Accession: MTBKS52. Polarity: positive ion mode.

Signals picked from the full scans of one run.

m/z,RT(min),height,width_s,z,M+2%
642.599,16.73,1.2e1,3,-,-
730.734,16.73,1.0e1,2,-,-
680.686,16.73,1.5e1,4,-,-
543.473,16.73,9.1e0,5,-,-
650.647,16.74,3.5e1,5,-,-
606.609,16.74,2.7e1,3,-,-
259.161,16.74,1.2e1,6,-,-
157.088,16.74,1.0e1,4,-,-
579.582,16.75,1.4e1,7,-,-
712.649,16.75,8.1e0,5,-,-
636.633,16.76,3.0e1,3,-,-
182.196,16.76,2.4e1,10,-,-
662.663,16.76,2.2e1,6,-,-
560.515,16.76,1.5e1,4,-,-
674.633,16.76,1.4e1,3,-,-
549.504,16.76,1.4e1,6,-,-
665.691,16.76,9.1e0,5,-,-
564.555,16.77,2.6e1,4,-,-
611.629,16.79,1.8e1,4,-,-
574.539,16.79,1.8e1,7,-,-
670.636,16.79,1.0e1,3,-,-
444.332,16.79,7.1e0,3,-,-
620.617,16.79,3.1e1,4,-,-
578.571,16.79,2.9e1,7,-,-
392.304,16.79,2.0e1,4,-,-
567.572,16.79,1.8e1,8,-,-
510.521,16.79,1.5e1,5,-,-
537.524,16.79,1.4e1,6,-,-
498.489,16.79,1.2e1,6,-,-
112.089,16.79,1.2e1,8,-,-
236.173,16.79,5.1e0,4,-,-
103.131,16.79,4.1e0,4,-,-
550.190,16.80,3.4e1,4,-,-
543.120,16.80,2.2e1,3,-,-
664.685,16.80,2.1e1,4,-,-
644.619,16.80,1.9e1,4,-,-
540.173,16.80,1.7e1,3,-,-
678.695,16.80,1.4e1,5,-,-
273.172,16.81,3.7e1,6,-,-
538.537,16.81,2.5e1,6,-,-
524.519,16.81,2.3e1,4,-,-
523.478,16.81,1.5e1,4,-,-
628.577,16.81,1.4e1,7,-,-
648.645,16.82,2.8e1,16,-,-
147.936,16.82,8.1e0,2,-,-
566.565,16.83,3.0e1,5,-,-
568.590,16.83,2.9e1,5,-,-
618.597,16.83,2.5e1,9,-,-
532.487,16.83,1.5e1,4,-,-
623.639,16.83,1.1e1,6,-,-
516.450,16.83,7.1e0,4,-,-
393.307,16.84,3.7e1,5,-,-
684.643,16.84,1.1e1,4,-,-
140.997,16.84,7.1e0,4,-,-
927.233,16.84,6.1e0,7,-,-
526.531,16.84,2.4e1,3,-,-
443.342,16.84,1.8e1,5,-,-
582.599,16.85,3.2e1,7,-,-
650.660,16.85,2.3e1,7,-,-
562.538,16.85,1.9e1,6,-,-
406.345,16.85,1.9e1,7,-,-
600.540,16.85,1.8e1,9,-,-
184.989,16.85,1.2e1,4,-,-
619.422,16.85,9.2e0,5,-,-
795.552,16.85,7.1e0,3,-,-
594.597,16.86,3.6e1,4,-,-
608.610,16.86,3.1e1,4,-,-
170.099,16.86,1.4e1,10,-,-
559.502,16.86,1.3e1,3,-,-
632.599,16.87,2.8e1,3,-,-
550.528,16.87,2.5e1,6,-,-
573.533,16.87,1.5e1,5,-,-
112.020,16.87,1.2e1,6,-,-
523.525,16.87,1.0e1,4,-,-
606.596,16.88,3.4e1,6,-,-
580.583,16.88,3.1e1,8,-,-
610.619,16.88,2.6e1,10,-,-
579.578,16.88,1.9e1,4,-,-
129.991,16.88,1.5e1,6,-,-
301.146,16.88,1.4e1,4,-,-
425.214,16.89,8.1e0,5,-,-
185.120,16.89,6.1e0,9,-,-
590.566,16.90,3.3e1,4,-,-
566.556,16.90,3.1e1,5,-,-
540.542,16.90,2.8e1,6,-,-
630.586,16.90,2.2e1,6,-,-
616.588,16.90,2.2e1,3,-,-
149.023,16.90,1.3e1,4,-,-
217.107,16.90,2.5e1,6,-,-
638.660,16.90,1.7e1,3,-,-
359.241,16.90,1.5e1,5,-,-
100.509,16.90,5.1e0,6,-,-
575.417,16.91,1.7e1,5,-,-
595.608,16.91,1.6e1,6,-,-
694.631,16.91,7.9e0,6,-,-
552.543,16.92,2.7e1,6,-,-
632.616,16.92,2.7e1,3,-,-
537.522,16.92,1.8e1,4,-,-
147.935,16.92,9.1e0,4,-,-
103.959,16.93,2.2e1,4,-,-
